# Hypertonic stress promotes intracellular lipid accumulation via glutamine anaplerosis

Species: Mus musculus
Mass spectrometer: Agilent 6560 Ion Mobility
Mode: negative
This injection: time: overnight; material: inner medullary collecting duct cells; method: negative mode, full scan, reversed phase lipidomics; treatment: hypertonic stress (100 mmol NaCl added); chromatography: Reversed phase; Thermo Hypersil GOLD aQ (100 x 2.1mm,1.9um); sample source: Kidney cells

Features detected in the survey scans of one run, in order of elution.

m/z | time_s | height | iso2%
1055.0697 | 951 | 8.6e3 | -
1069.0703 | 951 | 8.3e3 | -
817.7967 | 952 | 2.0e4 | -
336.9998 | 952 | 1.3e4 | -
995.0633 | 952 | 9.6e3 | -
999.0652 | 952 | 9.3e3 | -
155.0712 | 952 | 9.3e3 | -
1031.0620 | 952 | 9.2e3 | -
1033.0625 | 952 | 9.0e3 | -
271.0028 | 952 | 9.0e3 | -
1027.0664 | 952 | 8.7e3 | -
1011.0656 | 952 | 8.2e3 | -
814.6324 | 953 | 2.7e4 | -
355.0130 | 953 | 1.7e4 | -
267.0057 | 953 | 1.3e4 | -
815.7840 | 953 | 1.2e4 | -
283.0032 | 953 | 1.2e4 | -
260.9986 | 953 | 1.2e4 | -
889.0556 | 953 | 1.0e4 | -
255.0045 | 953 | 9.8e3 | -
989.0626 | 953 | 8.8e3 | -
938.6831 | 954 | 2.0e4 | -
325.0015 | 954 | 1.3e4 | -
266.9876 | 954 | 1.1e4 | -
337.0274 | 954 | 1.1e4 | -
311.0045 | 954 | 9.3e3 | -
1061.0640 | 954 | 8.5e3 | -
1051.0635 | 954 | 8.2e3 | -
1043.0669 | 954 | 8.2e3 | -
1059.0632 | 954 | 8.2e3 | -
1037.0669 | 954 | 8.1e3 | -
1075.0629 | 954 | 8.1e3 | -
852.6134 | 955 | 1.8e4 | -
441.0129 | 955 | 1.3e4 | -
903.8251 | 955 | 1.2e4 | -
817.5873 | 955 | 1.1e4 | -
1013.0647 | 955 | 9.8e3 | -
975.0629 | 955 | 9.4e3 | -
1014.7830 | 955 | 9.0e3 | -
1009.0637 | 955 | 9.0e3 | -
185.0275 | 955 | 8.6e3 | -
1029.0652 | 955 | 8.3e3 | -
988.7677 | 956 | 2.5e4 | -
144.9918 | 956 | 1.9e4 | -
527.0240 | 956 | 1.3e4 | -
276.9960 | 958 | 1.4e4 | -
245.0023 | 958 | 1.1e4 | -
303.0054 | 958 | 9.8e3 | -
905.8400 | 958 | 9.5e3 | -
812.6512 | 959 | 2.9e4 | -
173.0451 | 959 | 9.8e3 | -
794.6255 | 959 | 8.7e3 | -
940.6866 | 960 | 2.5e4 | -
1509.3232 | 960 | 1.6e4 | -
577.5917 | 960 | 1.4e4 | -
209.0031 | 960 | 1.2e4 | -
776.7557 | 960 | 8.5e3 | -
854.6263 | 961 | 1.1e4 | -
982.6673 | 961 | 1.0e4 | -
760.6208 | 962 | 1.8e4 | -
963.7610 | 962 | 1.1e4 | -
1601.3259 | 962 | 9.2e3 | -
763.7155 | 962 | 8.7e3 | -
829.7988 | 963 | 2.3e4 | 61
1687.3627 | 963 | 1.7e4 | 66
806.7655 | 963 | 8.3e3 | -
877.6845 | 964 | 1.3e4 | -
891.8323 | 964 | 9.6e3 | -
956.6560 | 964 | 8.9e3 | -
1648.3172 | 964 | 8.5e3 | -
799.6686 | 965 | 2.5e4 | -
854.6590 | 965 | 1.0e4 | -
836.6302 | 965 | 8.3e3 | -
1030.7836 | 966 | 1.7e4 | -
995.6644 | 966 | 1.4e4 | -
527.0201 | 966 | 1.1e4 | -
239.0591 | 966 | 9.5e3 | -
876.6807 | 967 | 2.4e4 | -
757.7428 | 967 | 1.1e4 | -
936.7421 | 967 | 8.6e3 | -
777.7515 | 967 | 8.1e3 | -
866.6629 | 968 | 1.4e4 | -
863.6525 | 968 | 1.3e4 | -
745.7397 | 968 | 1.2e4 | -
111.0450 | 968 | 7.9e3 | -
549.5257 | 969 | 9.3e3 | -
635.6262 | 969 | 8.8e3 | -
947.8658 | 969 | 8.2e3 | -
896.6392 | 970 | 1.3e4 | -
1643.3366 | 970 | 1.3e4 | -
663.6293 | 970 | 9.1e3 | -
873.8254 | 971 | 1.0e4 | -
862.8259 | 971 | 7.9e3 | -
945.8759 | 972 | 8.8e3 | -
931.8676 | 973 | 9.8e3 | -
591.6063 | 974 | 1.5e4 | -
848.8057 | 974 | 1.1e4 | -
985.7469 | 974 | 9.7e3 | -
649.6444 | 974 | 8.7e3 | -
708.6510 | 975 | 3.0e4 | -
1057.0690 | 975 | 8.0e3 | -
887.8403 | 976 | 1.6e4 | -
303.0016 | 976 | 1.0e4 | -
1063.7935 | 976 | 9.0e3 | -
773.7726 | 977 | 1.3e4 | -
680.6552 | 978 | 2.9e4 | -
305.0065 | 978 | 1.3e4 | -
457.0198 | 978 | 1.1e4 | -
1014.7867 | 979 | 2.3e4 | -
273.0148 | 979 | 1.2e4 | -
265.0096 | 979 | 8.3e3 | -
791.5974 | 980 | 8.7e3 | -
962.7571 | 981 | 2.0e4 | -
803.7804 | 981 | 1.7e4 | -
379.0097 | 981 | 1.4e4 | -
267.0058 | 981 | 9.4e3 | -
591.5715 | 981 | 8.9e3 | -
757.0436 | 982 | 1.4e4 | -
663.6309 | 982 | 8.1e3 | -
1016.8002 | 983 | 1.3e4 | -
222.9983 | 983 | 9.7e3 | -
499.0198 | 984 | 1.4e4 | -
325.0023 | 985 | 1.4e4 | -
605.0309 | 985 | 1.2e4 | -
775.7681 | 985 | 9.5e3 | -
945.8809 | 985 | 8.2e3 | -
861.8255 | 986 | 1.0e4 | -
211.0001 | 986 | 7.9e3 | -
215.0924 | 987 | 9.5e3 | -
812.6524 | 988 | 1.5e4 | -
259.1183 | 988 | 8.7e3 | -
875.8413 | 989 | 2.0e4 | -
990.7863 | 989 | 2.0e4 | -
1194.9224 | 989 | 1.2e4 | -
294.9966 | 989 | 1.2e4 | -
968.7685 | 989 | 1.2e4 | -
266.9980 | 990 | 1.2e4 | -
185.0275 | 990 | 1.1e4 | -
218.9980 | 990 | 1.0e4 | -
1006.7812 | 991 | 1.9e4 | -
387.0141 | 991 | 1.4e4 | -
1294.9160 | 991 | 1.4e4 | -
327.0034 | 991 | 1.2e4 | -
1037.7855 | 991 | 1.2e4 | -
272.9966 | 991 | 1.1e4 | -
1115.0672 | 991 | 8.4e3 | -
1032.7979 | 992 | 2.0e4 | -
1091.0628 | 992 | 8.2e3 | -
242.9874 | 993 | 1.5e4 | -
725.0403 | 993 | 1.5e4 | -
337.0076 | 993 | 1.4e4 | -
871.8459 | 993 | 1.2e4 | -
228.9908 | 993 | 1.1e4 | -
304.9972 | 994 | 1.4e4 | -
1061.0627 | 994 | 9.4e3 | -
887.7138 | 994 | 9.1e3 | -
583.0288 | 995 | 1.7e4 | -
1244.9193 | 995 | 1.5e4 | -
814.6689 | 995 | 1.1e4 | -
863.7071 | 995 | 8.8e3 | -
1143.0717 | 995 | 8.4e3 | -
1139.0737 | 995 | 8.4e3 | -
194.9894 | 996 | 2.1e4 | -
241.0068 | 996 | 1.4e4 | -
1065.8093 | 996 | 1.3e4 | -
369.0333 | 996 | 1.1e4 | -
260.9966 | 996 | 1.0e4 | -
873.8519 | 996 | 8.9e3 | -
1113.0711 | 996 | 8.0e3 | -
1013.7782 | 997 | 1.3e4 | -
1129.0707 | 997 | 8.0e3 | -
966.7846 | 998 | 1.8e4 | -
1004.7693 | 998 | 1.3e4 | -
243.0043 | 998 | 1.2e4 | -
1394.9133 | 998 | 9.5e3 | -
271.1908 | 998 | 8.8e3 | -
207.0049 | 999 | 8.4e3 | -
387.0119 | 1000 | 1.3e4 | -
1016.8029 | 1000 | 1.3e4 | -
251.0020 | 1000 | 1.2e4 | -
787.7889 | 1000 | 1.1e4 | -
1203.0760 | 1000 | 8.2e3 | -
330.9967 | 1002 | 1.9e4 | -
176.9980 | 1002 | 1.2e4 | -
889.8523 | 1002 | 1.0e4 | -
214.9962 | 1002 | 9.8e3 | -
695.0355 | 1003 | 1.4e4 | -
1144.9268 | 1003 | 1.3e4 | -
305.0029 | 1003 | 1.3e4 | -
931.0579 | 1003 | 1.2e4 | -
162.9825 | 1003 | 1.1e4 | -
983.0624 | 1003 | 1.1e4 | -
265.0088 | 1003 | 1.0e4 | -
1079.0695 | 1003 | 9.8e3 | -
1159.0725 | 1003 | 9.0e3 | -
831.8158 | 1004 | 3.0e4 | -
519.0230 | 1004 | 1.8e4 | -
605.0278 | 1004 | 1.3e4 | -
255.0044 | 1004 | 1.2e4 | -
1011.0647 | 1004 | 1.1e4 | -
